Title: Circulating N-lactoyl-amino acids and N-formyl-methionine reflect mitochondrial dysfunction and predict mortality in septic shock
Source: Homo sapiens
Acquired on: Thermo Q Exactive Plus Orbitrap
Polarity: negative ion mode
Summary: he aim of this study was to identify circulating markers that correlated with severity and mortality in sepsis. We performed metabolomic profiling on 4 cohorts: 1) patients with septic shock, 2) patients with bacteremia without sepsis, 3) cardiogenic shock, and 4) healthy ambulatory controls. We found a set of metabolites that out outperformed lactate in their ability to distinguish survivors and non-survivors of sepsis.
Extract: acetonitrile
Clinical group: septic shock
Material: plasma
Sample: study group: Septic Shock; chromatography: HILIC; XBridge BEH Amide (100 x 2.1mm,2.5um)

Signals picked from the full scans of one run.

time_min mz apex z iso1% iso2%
2.31 104.026 3.9e4 - - -
2.33 167.083 5.9e5 - - -
2.33 453.086 4.1e5 1 32 -
2.33 106.044 1.0e5 - - -
2.33 144.045 8.5e4 - - -
2.33 457.172 6.5e4 - - -
2.33 223.134 5.9e4 - - -
2.33 158.082 3.8e4 - - -
2.35 554.346 9.3e5 - - -
2.35 548.214 8.3e5 1 30 -
2.35 239.079 7.6e5 - - -
2.35 102.028 3.1e5 - - -
2.35 687.059 3.0e5 1 16 -
2.35 593.247 2.2e5 1 25 -
2.35 351.145 1.7e5 - - -
2.35 199.109 1.7e5 - - -
2.35 115.004 1.2e5 - - -
2.35 477.174 1.1e5 - - -
2.35 77.469 1.1e5 - - -
2.35 80.372 7.2e4 - - -
2.35 95.014 5.9e4 - - -
2.35 341.110 5.6e4 - - -
2.35 233.155 5.1e4 - - -
2.35 132.020 5.0e4 - - -
2.35 295.808 4.8e4 - - -
2.37 389.137 1.0e6 1 20 -
2.37 745.307 2.2e5 1 34 -
2.37 125.047 1.3e5 - - -
2.37 323.019 1.3e5 - - -
2.37 241.075 1.3e5 - - -
2.37 480.310 1.2e5 - - -
2.37 411.120 1.2e5 - - -
2.37 510.073 1.2e5 - - -
2.37 375.143 1.2e5 1 37 -
2.37 512.070 8.8e4 - - -
2.37 183.027 7.1e4 - - -
2.37 223.061 6.2e4 - - -
2.37 259.130 5.7e4 - - -
2.37 485.041 5.6e4 - - -
2.37 143.021 3.5e4 - - -
2.39 481.046 4.7e5 1 24 62
2.39 437.143 3.6e5 - - -
2.39 156.991 3.0e5 - - -
2.39 406.022 1.9e5 - - -
2.39 713.189 1.6e5 1 37 -
2.39 181.054 1.5e5 - - -
2.39 538.079 1.2e5 - - -
2.39 556.326 4.9e4 - - -
2.39 817.580 3.9e4 - - -
2.39 128.051 3.8e4 - - -
2.41 277.052 4.9e4 - - -
2.41 248.111 4.3e4 - - -
2.43 379.002 1.1e5 - - -
2.43 216.028 8.4e4 - - -
2.43 249.063 5.9e4 - - -
2.43 265.065 5.0e4 - - -
2.43 160.040 4.8e4 - - -
2.43 302.074 4.5e4 - - -
2.45 134.895 2.9e5 - - -
2.45 275.055 1.9e5 - - -
2.45 432.151 1.2e5 - - -
2.45 136.892 9.7e4 - - -
2.45 405.132 8.1e4 - - -
2.45 427.114 8.1e4 - - -
2.45 564.209 7.8e4 - - -
2.45 740.322 6.2e4 - - -
2.48 180.012 2.6e5 - - -
2.48 309.055 2.2e5 - - -
2.48 263.044 9.5e4 - - -
2.48 476.278 7.7e4 - - -
2.50 96.970 2.7e5 - - -
2.50 127.040 2.6e5 - - -
2.50 169.123 1.7e5 - - -
2.50 196.038 9.4e4 - - -
2.50 187.024 6.9e4 - - -
2.50 278.041 5.9e4 - - -
2.50 195.043 5.0e4 - - -
2.52 204.067 1.0e6 1 10 -
2.52 145.051 8.5e5 1 9 -
2.52 260.987 6.4e5 1 10 -
2.52 224.056 2.8e5 - - -
2.52 512.269 2.1e5 1 32 -
2.52 256.059 2.0e5 - - -
2.52 85.066 1.6e5 - - -
2.52 256.628 1.1e5 - - -
2.52 174.044 9.6e4 - - -
2.52 581.238 7.8e4 - - -
2.52 181.031 6.4e4 - - -
2.52 311.223 4.0e4 - - -
2.54 175.098 9.8e5 1 7 -
2.54 287.612 7.6e5 2 32 -
2.54 192.067 6.6e5 1 13 -
2.54 227.067 2.4e5 - - -
2.54 175.985 2.4e5 - - -
2.54 469.227 1.8e5 - - -
2.54 151.040 1.7e5 - - -
2.54 230.013 1.6e5 - - -
2.54 452.278 1.6e5 - - -
2.54 157.051 1.5e5 - - -
2.54 253.615 1.3e5 - - -
2.54 143.083 1.3e5 - - -
2.54 204.971 1.3e5 - - -
2.54 227.093 1.2e5 - - -
2.54 311.071 1.2e5 - - -
2.54 110.036 1.1e5 - - -
2.54 344.157 1.1e5 - - -
2.54 153.056 9.4e4 - - -
2.54 427.180 9.4e4 - - -
2.54 199.007 8.5e4 - - -
2.54 335.152 7.9e4 - - -
2.54 223.034 7.8e4 - - -
2.54 270.044 7.0e4 - - -
2.54 369.394 6.7e4 - - -
2.54 253.217 6.0e4 - - -
2.54 197.994 5.7e4 - - -
2.54 215.092 5.7e4 - - -
2.54 147.066 5.2e4 - - -
2.54 297.207 5.1e4 - - -
2.54 197.045 4.8e4 - - -
2.54 185.013 4.8e4 - - -
2.54 180.067 4.8e4 - - -
2.54 245.103 4.4e4 - - -
2.54 135.096 4.3e4 - - -
2.56 75.009 8.9e5 - - -
2.56 213.086 8.2e5 2 20 -
2.56 328.162 8.1e5 2 34 -
2.56 367.140 7.7e5 1 19 36
2.56 288.620 6.8e5 2 31 -
2.56 283.264 6.5e5 1 17 -
2.56 129.056 6.3e5 - - -
2.56 391.137 6.0e5 - - -
2.56 285.207 5.8e5 - - -
2.56 103.004 5.7e5 - - -
2.56 281.249 5.5e5 1 17 -
2.56 301.102 4.7e5 2 27 -
2.56 154.947 4.1e5 - - -
2.56 333.136 4.0e5 2 45 -
2.56 92.035 3.8e5 - - -
2.56 254.623 3.3e5 2 42 -
2.56 145.087 3.0e5 - - -
2.56 111.020 2.7e5 - - -
2.56 185.118 2.7e5 - - -
2.56 369.132 2.7e5 - - -
2.56 467.196 2.6e5 1 17 -
2.56 88.004 2.6e5 - - -
2.56 95.980 2.6e5 - - -
2.56 232.925 2.5e5 - - -
2.56 514.284 2.5e5 1 33 -
2.56 296.617 2.4e5 2 21 -
2.56 279.988 2.4e5 2 24 -
2.56 174.955 2.1e5 - - -
2.56 71.050 2.1e5 - - -
2.56 143.071 2.0e5 - - -
2.56 179.038 2.0e5 - - -
2.56 71.014 1.9e5 - - -
2.56 229.081 1.9e5 2 29 -
2.56 471.242 1.7e5 1 29 -
2.56 97.030 1.7e5 - - -
2.56 122.976 1.7e5 - - -
2.56 96.978 1.6e5 - - -
2.56 199.098 1.5e5 - - -
2.56 182.028 1.5e5 - - -
2.56 315.042 1.4e5 - - -
2.56 383.135 1.4e5 - - -
2.56 336.160 1.4e5 - - -
2.56 319.191 1.3e5 - - -
2.56 485.059 1.3e5 - - -
2.56 319.140 1.3e5 - - -
2.56 169.087 1.3e5 - - -
2.56 389.091 1.2e5 - - -
2.56 305.161 1.2e5 - - -
2.56 453.177 1.2e5 - - -
2.56 227.129 1.0e5 - - -
2.56 179.035 9.9e4 - - -
2.56 407.112 9.7e4 - - -
2.56 187.098 9.7e4 - - -
2.56 309.207 9.6e4 - - -
2.56 200.986 9.5e4 - - -
2.56 295.014 9.0e4 - - -
2.56 341.124 8.7e4 - - -
2.56 343.140 8.1e4 - - -
2.56 211.064 7.8e4 - - -
2.56 497.276 7.7e4 - - -
2.56 162.056 7.5e4 - - -
2.56 369.194 7.3e4 - - -
2.56 102.020 7.2e4 - - -
2.56 616.280 7.2e4 - - -
2.56 331.192 7.0e4 - - -
2.56 185.046 6.9e4 - - -
2.56 190.051 6.8e4 - - -
2.56 166.039 6.6e4 - - -
2.56 187.055 6.4e4 - - -
2.56 277.156 6.4e4 - - -
2.56 514.085 5.9e4 - - -
2.56 241.217 5.6e4 - - -
2.56 198.991 5.6e4 - - -
2.56 184.000 5.5e4 - - -
2.56 223.061 5.0e4 - - -
2.56 221.039 4.9e4 - - -
2.56 135.012 4.8e4 - - -
2.56 79.957 4.7e4 - - -
2.56 413.118 4.6e4 - - -
2.58 157.087 8.0e5 1 8 -
2.58 103.015 7.2e5 - - -
2.58 232.029 7.1e5 1 10 -
2.58 76.970 6.8e5 - - -
2.58 209.046 6.7e5 1 12 -
2.58 196.994 5.2e5 - - -
2.58 265.144 4.7e5 1 16 -
2.58 202.109 4.4e5 - - -
2.58 268.029 4.2e5 - - -
2.58 214.094 3.8e5 2 26 -
2.58 278.990 3.5e5 2 21 -
2.58 283.192 3.3e5 1 19 -
2.58 176.984 3.2e5 - - -
2.58 265.108 3.1e5 - - -
2.58 99.007 2.9e5 - - -
2.58 511.218 2.7e5 1 31 -
2.58 293.176 2.6e5 1 19 -
2.58 170.082 2.6e5 - - -
2.58 232.979 2.4e5 - - -
2.58 483.062 2.4e5 - - -
2.58 117.929 2.3e5 - - -
2.58 469.172 2.1e5 - - -
2.58 138.986 1.9e5 - - -
2.58 181.051 1.9e5 - - -
2.58 655.069 1.8e5 - - -
2.58 369.175 1.6e5 - - -
2.58 218.031 1.6e5 - - -
2.58 181.087 1.6e5 - - -
2.58 295.112 1.6e5 - - -
2.58 254.961 1.5e5 - - -
2.58 158.950 1.5e5 - - -
2.58 201.113 1.4e5 - - -
2.58 106.059 1.3e5 - - -
2.58 191.075 1.3e5 - - -
2.58 195.066 1.3e5 - - -
2.58 166.051 1.3e5 - - -
2.58 193.035 1.3e5 - - -
2.58 446.291 1.2e5 - - -
2.58 330.098 1.2e5 - - -
2.58 195.114 1.1e5 - - -
2.58 182.032 1.1e5 - - -
2.58 512.088 1.1e5 - - -
2.58 166.984 1.1e5 - - -
2.58 246.981 1.0e5 - - -
2.58 317.124 9.9e4 - - -
2.58 197.082 9.6e4 - - -
2.58 201.077 9.6e4 - - -
2.58 495.026 9.4e4 - - -
2.58 120.017 9.4e4 - - -
2.58 253.108 8.9e4 - - -
2.58 229.145 8.9e4 - - -
2.58 187.061 8.7e4 - - -
2.58 314.928 8.5e4 - - -
2.58 307.016 8.5e4 - - -
2.58 312.128 8.2e4 - - -
2.58 196.042 8.1e4 - - -
2.58 156.001 8.0e4 - - -
2.58 497.023 8.0e4 - - -
2.58 185.082 7.7e4 - - -
2.58 167.108 7.7e4 - - -
2.58 311.169 6.9e4 - - -
2.58 114.936 6.8e4 - - -
2.58 352.104 6.4e4 - - -
2.58 136.991 5.8e4 - - -
2.58 144.067 5.7e4 - - -
2.58 99.045 5.3e4 - - -
2.58 161.082 5.2e4 - - -
2.58 482.091 4.9e4 - - -
2.58 269.139 4.7e4 - - -
2.58 295.192 4.6e4 - - -
2.58 297.171 4.5e4 - - -
2.58 204.913 4.4e4 - - -
2.58 164.035 4.1e4 - - -
2.58 223.098 4.1e4 - - -
2.58 275.104 4.0e4 - - -
2.58 169.051 3.9e4 - - -
2.60 113.024 9.4e5 1 7 -
2.60 214.145 8.3e5 1 15 -
2.60 287.087 3.2e5 2 29 -
2.60 173.957 2.7e5 1 18 -
2.60 342.141 1.9e5 2 36 -
2.60 181.009 1.6e5 - - -
2.60 115.944 1.4e5 - - -
2.60 127.999 1.4e5 - - -
2.60 159.066 1.3e5 - - -
2.60 162.023 1.0e5 - - -
2.60 86.998 1.0e5 - - -
2.60 198.966 9.1e4 - - -
2.60 207.103 8.8e4 - - -
2.60 164.978 8.1e4 - - -
2.60 289.617 7.7e4 - - -
2.60 172.098 7.6e4 - - -
2.60 223.020 7.6e4 - - -
2.60 168.067 7.0e4 - - -
2.60 186.077 6.9e4 - - -
2.60 116.035 6.1e4 - - -
2.60 120.012 6.0e4 - - -
2.60 499.292 5.5e4 - - -
2.60 96.985 5.2e4 - - -
2.60 437.182 4.7e4 - - -
2.60 208.062 4.6e4 - - -
2.60 176.035 4.3e4 - - -
2.62 189.113 8.2e5 1 12 -
2.62 73.030 6.4e5 - - -
2.62 118.041 4.1e5 - - -
2.62 143.035 2.4e5 - - -
2.62 71.014 2.3e5 - - -
2.62 136.052 2.0e5 - - -
2.62 180.034 1.7e5 - - -
2.62 137.036 1.6e5 - - -
2.62 343.149 1.5e5 - - -
2.62 134.973 1.2e5 - - -
2.62 138.020 1.1e5 - - -
2.62 263.078 7.7e4 - - -
2.62 179.071 6.5e4 - - -
2.62 127.076 6.3e4 - - -
2.62 325.050 6.3e4 - - -
2.62 344.659 5.9e4 - - -
2.62 118.927 5.6e4 - - -
2.62 243.081 4.6e4 - - -
2.62 429.196 4.2e4 - - -
2.64 131.035 4.0e5 - - -
2.64 112.004 2.5e5 - - -
2.64 473.140 2.2e5 - - -
2.64 173.082 1.6e5 - - -
2.64 171.066 1.2e5 - - -
2.64 392.141 1.2e5 - - -
2.64 439.164 1.1e5 - - -
2.64 286.211 1.0e5 - - -
2.64 407.280 9.4e4 - - -
2.64 467.133 9.0e4 - - -
2.64 100.986 7.7e4 - - -
2.64 192.115 7.2e4 - - -
2.64 553.223 6.4e4 - - -
2.64 497.102 5.8e4 - - -
2.64 135.030 5.7e4 - - -
2.64 237.062 5.7e4 - - -
2.64 489.115 5.7e4 - - -
2.64 656.072 5.6e4 - - -
2.64 141.056 5.5e4 - - -
2.64 161.056 5.3e4 - - -
2.64 216.034 5.2e4 - - -
2.64 123.045 4.2e4 - - -
2.66 219.124 4.8e5 1 13 -
2.66 567.231 2.2e5 1 36 -
2.66 98.025 1.8e5 - - -
2.66 197.032 1.6e5 - - -
2.66 203.129 1.5e5 - - -
2.66 452.162 1.5e5 - - -
2.66 190.994 1.3e5 - - -
2.66 183.061 8.7e4 - - -
2.66 89.043 8.7e4 - - -
2.66 225.077 8.2e4 - - -
2.66 105.019 8.1e4 - - -
2.66 270.154 7.4e4 - - -
2.66 164.002 7.0e4 - - -
2.66 370.135 5.5e4 - - -
2.66 533.162 4.9e4 - - -
2.66 108.030 3.5e4 - - -
2.68 210.044 3.1e5 - - -
2.68 215.014 1.7e5 - - -
2.68 87.001 1.0e5 - - -
2.68 117.051 9.9e4 - - -
2.68 154.062 9.7e4 - - -
2.68 87.014 8.6e4 - - -
2.68 165.078 6.6e4 - - -
2.68 250.109 6.3e4 - - -
2.68 194.004 4.8e4 - - -
2.70 213.017 5.2e5 - - -
2.70 87.012 4.6e5 - - -
2.70 369.180 2.9e5 1 21 -
2.70 219.037 2.5e5 - - -
2.70 140.047 2.2e5 - - -
2.70 96.009 1.8e5 - - -
2.70 142.051 1.6e5 - - -
2.70 117.060 1.4e5 - - -
2.70 547.203 1.2e5 - - -
2.70 221.034 1.2e5 - - -
2.70 87.000 1.0e5 - - -
2.70 265.057 1.0e5 - - -
2.70 86.970 9.0e4 - - -
2.70 271.077 6.3e4 - - -
2.70 434.143 5.9e4 - - -
2.70 268.067 4.9e4 - - -
2.70 370.179 4.8e4 - - -
2.72 143.108 6.1e5 - - -
2.72 451.159 6.1e5 - - -
2.72 269.151 4.9e5 - - -
2.72 96.970 2.3e5 - - -
2.72 723.324 2.0e5 1 37 -
2.72 117.051 1.1e5 - - -
2.72 221.999 1.0e5 - - -
2.72 98.967 8.5e4 - - -
2.72 92.291 8.3e4 - - -
2.72 495.128 8.2e4 - - -
2.72 783.282 7.2e4 - - -
2.72 82.149 7.1e4 - - -
2.72 349.243 7.0e4 - - -
